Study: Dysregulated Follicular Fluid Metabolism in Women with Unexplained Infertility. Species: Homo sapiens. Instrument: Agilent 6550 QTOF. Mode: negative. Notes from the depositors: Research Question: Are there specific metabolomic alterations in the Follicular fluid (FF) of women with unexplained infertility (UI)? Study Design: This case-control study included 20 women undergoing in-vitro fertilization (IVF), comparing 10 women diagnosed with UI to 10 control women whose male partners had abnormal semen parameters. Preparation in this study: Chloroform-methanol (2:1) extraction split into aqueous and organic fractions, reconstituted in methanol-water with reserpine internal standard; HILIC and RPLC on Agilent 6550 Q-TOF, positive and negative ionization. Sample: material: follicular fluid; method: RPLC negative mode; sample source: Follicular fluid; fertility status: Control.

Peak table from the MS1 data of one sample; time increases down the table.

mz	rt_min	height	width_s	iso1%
442.081	9.50	5.5e3	18	-
281.243	9.55	7.7e4	28	19
449.320	9.55	1.3e4	29	31
313.232	9.55	6.1e3	36	-
469.342	9.55	5.2e3	16	-
451.334	9.60	1.6e4	31	30
337.198	9.60	7.0e3	49	-
395.309	9.60	6.2e3	36	-
464.309	9.68	4.2e4	51	-
439.335	9.68	2.0e4	36	31
848.535	9.68	1.9e4	29	51
419.309	9.68	1.4e4	36	32
327.283	9.68	8.6e3	33	-
568.354	9.74	2.2e6	29	26
558.325	9.74	1.7e6	31	27
508.334	9.74	1.3e6	29	27
489.350	9.74	2.7e4	42	34
636.339	9.74	1.4e4	35	30
565.344	9.74	1.2e4	26	-
331.257	9.74	1.2e4	33	24
987.666	9.74	6.2e3	26	-
355.258	9.74	5.3e3	31	-
283.258	9.80	5.8e4	42	19
479.277	9.80	2.2e4	45	-
626.310	9.80	1.7e4	39	27
409.229	9.80	1.5e4	42	21
594.368	9.80	1.4e4	32	33
862.550	9.80	1.3e4	25	52
409.325	9.80	8.9e3	23	32
485.373	9.80	8.2e3	42	33
620.312	9.80	8.0e3	23	-
415.218	9.80	7.6e3	38	-
465.349	9.85	5.7e4	42	30
421.325	9.85	3.2e4	24	25
439.370	9.85	2.1e4	27	26
616.281	9.85	1.6e4	44	30
453.350	9.85	1.3e4	39	31
584.338	9.85	1.3e4	27	43
475.344	9.85	8.9e3	15	-
534.348	9.85	8.0e3	28	-
443.309	9.85	7.7e3	29	34
439.220	9.85	6.9e3	32	-
687.252	9.85	6.0e3	45	49
339.194	9.92	1.7e5	35	18
357.273	9.92	3.5e4	23	27
554.371	9.92	1.2e4	26	-
975.483	9.92	7.9e3	21	61
961.468	9.92	6.5e3	21	56
990.717	9.92	5.9e3	21	54
671.259	9.98	1.3e6	20	36
681.287	9.98	2.2e5	20	33
537.408	9.98	1.8e5	22	31
445.325	9.98	1.7e5	22	27
467.366	9.98	1.5e5	23	27
423.339	9.98	3.0e4	20	28
411.341	9.98	2.1e4	17	29
433.327	9.98	2.1e4	21	26
463.217	9.98	1.3e4	38	-
582.365	9.98	1.2e4	30	39
544.331	9.98	1.2e4	15	-
968.680	9.98	8.1e3	20	58
553.400	9.98	7.3e3	32	-
970.694	9.98	6.7e3	22	47
435.204	9.98	6.4e3	29	-
539.424	10.02	3.2e5	20	33
447.341	10.02	1.7e5	23	26
517.382	10.02	1.1e5	29	30
491.366	10.02	5.3e4	33	-
441.386	10.02	4.3e4	20	30
435.340	10.02	4.0e4	23	26
535.391	10.02	2.7e4	44	36
511.390	10.02	2.7e4	26	31
391.218	10.02	2.5e4	29	23
653.291	10.02	2.4e4	23	33
492.357	10.02	1.7e4	26	-
479.363	10.02	1.6e4	22	-
533.375	10.02	1.4e4	44	-
599.309	10.02	1.4e4	33	35
513.405	10.02	1.3e4	22	29
572.341	10.02	1.2e4	26	-
435.243	10.02	9.5e3	41	28
444.096	10.02	7.6e3	19	-
446.094	10.02	7.1e3	23	-
427.315	10.02	7.1e3	26	-
493.381	10.08	9.1e4	21	29
425.356	10.08	7.8e4	19	27
397.360	10.08	2.7e4	19	27
563.421	10.08	1.6e4	33	35
515.365	10.08	1.2e4	37	32
421.359	10.08	1.2e4	19	29
409.359	10.08	1.2e4	26	30
561.404	10.08	1.1e4	25	35
481.380	10.08	9.7e3	26	-
359.288	10.08	8.9e3	21	-
341.263	10.08	8.0e3	21	-
522.346	10.08	7.8e3	22	46
555.370	10.08	6.9e3	21	-
459.342	10.08	6.5e3	16	-
321.205	10.08	6.5e3	30	-
403.349	10.08	5.7e3	23	-
449.356	10.13	1.4e5	21	27
519.396	10.13	8.4e4	30	30
565.437	10.13	3.6e4	33	37
554.294	10.13	2.5e4	60	30
437.355	10.13	2.4e4	25	28
611.477	10.13	1.9e4	22	40
423.374	10.13	1.6e4	20	28
583.247	10.13	9.3e3	21	42
471.335	10.13	7.9e3	30	36
565.328	10.13	7.2e3	43	-
605.432	10.13	6.8e3	20	-
531.362	10.13	5.8e3	37	-
591.454	10.17	2.6e5	23	36
473.354	10.17	6.8e4	26	28
411.376	10.17	4.7e4	20	27
635.281	10.17	4.7e4	20	34
607.448	10.17	1.7e4	29	36
461.353	10.17	1.2e4	25	29
201.797	10.17	1.2e4	44	-
407.288	10.17	1.1e4	16	-
417.233	10.17	1.1e4	29	-
586.353	10.17	1.0e4	20	38
431.341	10.17	7.9e3	12	-
197.803	10.23	1.3e5	48	-
195.806	10.23	1.0e5	48	-
495.397	10.23	1.0e5	23	28
567.454	10.23	7.3e4	31	41
199.800	10.23	5.8e4	48	-
545.412	10.23	5.1e4	23	35
451.370	10.23	4.2e4	23	26
475.370	10.23	4.1e4	23	29
589.437	10.23	4.1e4	31	41
162.835	10.23	3.8e4	49	-
609.462	10.23	2.5e4	29	37
613.435	10.23	1.1e4	31	34
463.367	10.23	1.0e4	23	34
385.303	10.23	1.0e4	23	-
613.491	10.23	9.9e3	19	39
499.370	10.23	8.1e3	20	37
587.421	10.23	7.7e3	37	42
543.394	10.23	7.1e3	26	51
193.810	10.23	5.9e3	53	-
593.470	10.28	8.2e5	20	40
521.412	10.28	1.1e5	23	31
615.450	10.28	3.2e4	24	42
477.385	10.28	2.2e4	18	33
433.358	10.28	1.3e4	13	-
453.384	10.28	1.1e4	27	27
485.275	10.28	8.7e3	28	-
629.438	10.28	5.8e3	24	45
473.275	10.35	3.8e5	25	26
501.386	10.35	6.9e4	22	33
617.465	10.35	3.4e4	18	36
547.427	10.35	3.4e4	28	36
605.456	10.35	1.3e4	13	-
489.269	10.35	1.1e4	28	30
465.382	10.35	6.2e3	18	-
595.485	10.40	8.3e5	18	38
573.444	10.40	3.0e5	25	37
503.402	10.40	7.4e4	21	28
571.427	10.40	3.2e4	25	39
164.832	10.40	1.3e4	49	-
419.249	10.40	1.0e4	34	-
479.400	10.40	8.0e3	25	-
575.459	10.46	2.9e5	22	34
549.443	10.46	1.1e5	22	33
160.838	10.46	4.5e4	49	-
621.490	10.46	5.3e3	15	-
529.417	10.53	4.8e4	20	36
569.468	10.53	4.5e4	36	33
505.415	10.53	2.1e4	22	31
611.430	10.53	9.6e3	23	38
525.441	10.53	9.4e3	23	-
581.494	10.53	8.7e3	17	32
481.416	10.53	6.6e3	23	-
577.474	10.59	1.6e5	23	32
551.459	10.59	1.2e5	24	32
531.432	10.59	3.8e4	21	33
707.478	10.59	1.4e4	24	44
896.572	10.59	1.1e4	20	44
507.430	10.59	5.5e3	24	-
666.048	10.65	2.1e4	35	45
734.528	10.65	1.9e4	31	-
717.506	10.65	1.2e4	24	43
590.205	10.65	6.6e3	17	-
557.449	10.74	4.2e5	20	35
709.494	10.74	1.1e5	20	39
719.522	10.74	1.0e5	20	40
659.502	10.74	2.8e4	20	39
533.447	10.74	1.9e4	19	33
609.493	10.74	7.7e3	24	47
635.511	10.74	6.8e3	20	-
645.477	10.74	5.5e3	24	49
559.463	10.80	2.3e5	20	33
735.511	10.80	1.6e5	20	41
573.480	10.80	3.7e4	14	-
572.484	10.80	3.6e4	14	-
685.517	10.80	3.0e4	20	40
611.514	10.80	2.5e4	19	36
647.490	10.80	1.6e4	14	44
951.561	10.80	1.4e4	16	55
535.462	10.80	1.1e4	19	39
673.511	10.80	1.0e4	19	43
637.527	10.80	6.8e3	19	-
761.524	10.80	6.2e3	30	-
737.524	10.86	2.7e5	26	45
571.488	10.86	9.2e4	19	-
561.477	10.86	7.2e4	19	29
687.533	10.86	4.5e4	25	41
733.537	10.86	3.0e4	23	-
537.478	10.86	1.6e4	18	38
555.375	10.86	9.8e3	14	42
451.317	10.86	6.5e3	23	31
798.513	10.86	5.4e3	25	75
747.542	10.93	3.2e5	25	-
762.497	10.93	8.3e4	21	47
723.510	10.93	7.6e4	21	65
769.506	10.93	7.3e4	17	48
764.511	10.93	3.6e4	37	44
714.496	10.93	2.7e4	32	43
814.506	10.93	6.4e3	17	-
745.511	10.98	2.6e5	14	73
748.530	10.98	1.9e5	14	51
722.503	10.98	9.3e4	21	-
599.519	10.98	7.7e4	18	35
772.516	10.98	3.8e4	21	53
698.501	10.98	1.6e4	21	43
773.566	10.98	1.4e4	32	-
800.530	10.98	1.2e4	40	49
824.533	10.98	9.1e3	40	56
755.525	10.98	7.7e3	17	49
842.612	10.98	6.5e3	14	47
677.495	10.98	5.3e3	18	-
465.297	11.04	8.0e4	21	27
721.506	11.04	4.6e4	18	-
818.612	11.04	1.9e4	14	46
479.344	11.04	1.1e4	25	32
505.327	11.04	6.6e3	41	-
653.478	11.04	5.8e3	17	-
766.527	11.09	1.1e5	21	42
742.527	11.09	7.2e4	25	41
790.526	11.09	6.1e4	26	45
774.531	11.09	5.9e4	21	46
726.530	11.09	3.2e4	21	41
729.512	11.09	2.7e4	17	46
844.624	11.09	2.3e4	14	52
509.322	11.09	2.1e4	18	37
680.562	11.09	1.4e4	18	43
627.548	11.09	1.2e4	18	47
493.360	11.09	8.6e3	18	32
700.515	11.09	8.0e3	34	57
705.510	11.09	6.3e3	21	41
760.511	11.09	5.9e3	29	-
629.478	11.09	5.6e3	18	-
826.548	11.15	1.7e5	32	46
816.520	11.15	9.2e4	37	43
840.519	11.15	3.5e4	32	52
682.578	11.15	3.5e4	15	43
776.542	11.15	3.0e4	18	39
716.510	11.15	1.4e4	29	-
850.547	11.21	6.8e4	32	48
847.641	11.21	1.0e4	15	-
670.581	11.21	7.6e3	15	-
802.549	11.27	2.8e5	33	45
833.507	11.27	1.7e5	20	47
792.522	11.27	1.5e5	41	42
857.506	11.27	1.5e5	20	45
859.519	11.27	9.7e4	23	43
883.520	11.27	6.3e4	19	45
852.559	11.27	3.1e4	38	43
881.505	11.27	2.1e4	23	48
788.517	11.27	2.1e4	26	47
780.513	11.27	8.6e3	23	-
867.530	11.27	5.7e3	23	-
835.521	11.34	1.2e5	23	41
818.529	11.34	6.5e4	41	41
871.527	11.34	1.3e4	19	51
814.530	11.34	6.7e3	19	51
702.530	11.34	6.3e3	31	-
885.537	11.42	1.2e6	29	48
861.537	11.42	4.4e5	24	47
828.561	11.42	9.5e4	39	42
808.533	11.42	1.7e4	20	-
838.565	11.42	9.1e3	23	52
784.535	11.42	8.9e3	20	54
794.527	11.47	8.0e4	47	38
909.535	11.47	4.8e4	29	52
911.548	11.47	2.5e4	25	44
834.695	11.47	1.7e4	16	-
836.704	11.47	1.3e4	21	47
786.548	11.47	7.3e3	32	48
849.540	11.47	5.7e3	23	-
804.559	11.53	1.1e5	36	37
844.548	11.53	7.0e4	29	49
868.547	11.53	1.6e4	29	61
778.544	11.53	1.2e4	24	-
765.552	11.53	9.2e3	33	-
854.578	11.61	1.1e5	29	49
878.576	11.61	2.5e4	29	51
775.580	11.61	1.3e4	50	45
880.587	11.61	1.2e4	28	49
942.788	11.61	7.4e3	17	54
830.579	11.69	2.3e5	28	45
820.549	11.69	1.3e5	28	45
856.592	11.69	5.7e4	29	-
846.558	11.69	4.3e4	28	-
946.815	11.69	1.9e4	21	59
944.802	11.69	1.5e4	17	59
770.552	11.69	1.4e4	33	47
918.787	11.69	8.4e3	17	67
920.798	11.69	7.4e3	21	59
840.590	11.69	6.7e3	21	-
882.600	11.76	5.6e3	25	47
855.643	11.94	5.2e4	36	50
829.628	11.94	3.2e4	36	-
803.609	11.94	1.7e4	37	50
795.581	11.94	8.0e3	25	-
845.618	12.01	5.4e4	28	50
819.599	12.01	3.2e4	37	-
793.578	12.01	1.6e4	29	-
817.627	12.09	8.4e3	41	50
833.617	12.15	2.4e4	48	48
843.642	12.15	1.9e4	39	52
807.597	12.15	9.8e3	44	46
986.742	12.23	5.0e4	26	55
960.727	12.23	3.9e4	26	61
984.726	12.23	2.4e4	26	62
936.725	12.23	7.3e3	31	63
857.661	12.29	1.3e5	45	48
831.644	12.29	5.2e4	53	48
671.255	12.29	9.7e3	46	34
847.633	12.37	1.8e5	54	46
988.757	12.37	5.4e4	28	55
797.638	12.37	1.3e4	58	51
964.755	12.37	1.1e4	36	59
771.621	12.37	6.7e3	59	53
871.671	12.37	6.3e3	55	59
821.614	12.43	7.2e4	63	47
845.652	12.53	4.0e4	42	44
571.487	12.53	3.0e4	267	37
600.520	12.53	9.5e3	267	-
601.516	12.53	9.1e3	274	36
785.639	12.53	5.3e3	57	49
859.674	12.62	6.3e4	57	47
835.631	12.62	6.2e4	52	45
861.656	12.62	1.3e4	60	50
849.643	12.69	1.6e5	57	44
799.652	12.69	9.5e3	53	43
905.586	12.69	6.7e3	76	53
907.597	12.85	1.1e4	69	52
827.547	14.17	7.5e3	226	-
793.521	14.33	2.3e4	239	-
840.517	14.43	1.3e4	239	54
829.562	14.43	5.4e3	248	-
816.517	14.50	2.8e4	239	-
822.551	14.50	1.5e4	240	-
826.545	14.50	1.4e4	253	-
796.530	14.50	8.2e3	244	-
850.478	14.68	7.2e3	201	50
164.832	14.78	4.3e4	263	-
817.520	14.78	1.3e4	239	-
855.569	14.78	5.8e3	216	-
868.544	14.78	5.7e3	221	56
818.527	14.87	2.5e4	239	47
304.985	14.96	7.6e3	164	-
792.518	15.04	5.0e4	239	-
844.546	15.04	2.1e4	230	54
831.579	15.04	8.3e3	229	-
742.525	15.04	5.7e3	248	-
846.555	15.14	1.3e4	240	-
820.546	15.31	3.6e4	230	48
794.524	15.31	3.1e4	239	40
166.830	15.31	1.4e4	211	-
878.502	15.31	6.0e3	216	-
852.480	15.40	6.5e3	216	-
828.557	15.49	1.2e4	244	-
244.979	15.49	5.3e3	79	-
823.552	15.57	6.6e3	215	49
144.865	16.37	2.1e4	152	-
146.862	16.37	2.0e4	121	-
848.629	16.37	8.9e3	175	-
148.859	16.37	7.3e3	166	-
130.885	16.37	5.5e3	184	-
160.837	16.54	1.2e5	282	4
845.617	16.54	8.0e3	205	-
158.842	16.54	7.4e3	268	-
278.986	16.61	5.5e3	257	-
246.990	16.61	5.4e3	128	-
885.535	16.70	2.9e4	18	-
266.982	16.70	2.0e4	27	-
116.992	16.70	1.4e4	244	-
336.985	16.70	1.2e4	22	-
356.987	16.70	1.2e4	27	-
228.986	16.70	1.2e4	160	-
418.988	16.70	1.2e4	27	-
220.980	16.70	1.2e4	58	-
170.983	16.70	1.2e4	27	-
354.985	16.70	1.1e4	27	-
374.984	16.70	1.1e4	27	-
322.989	16.70	1.1e4	27	-
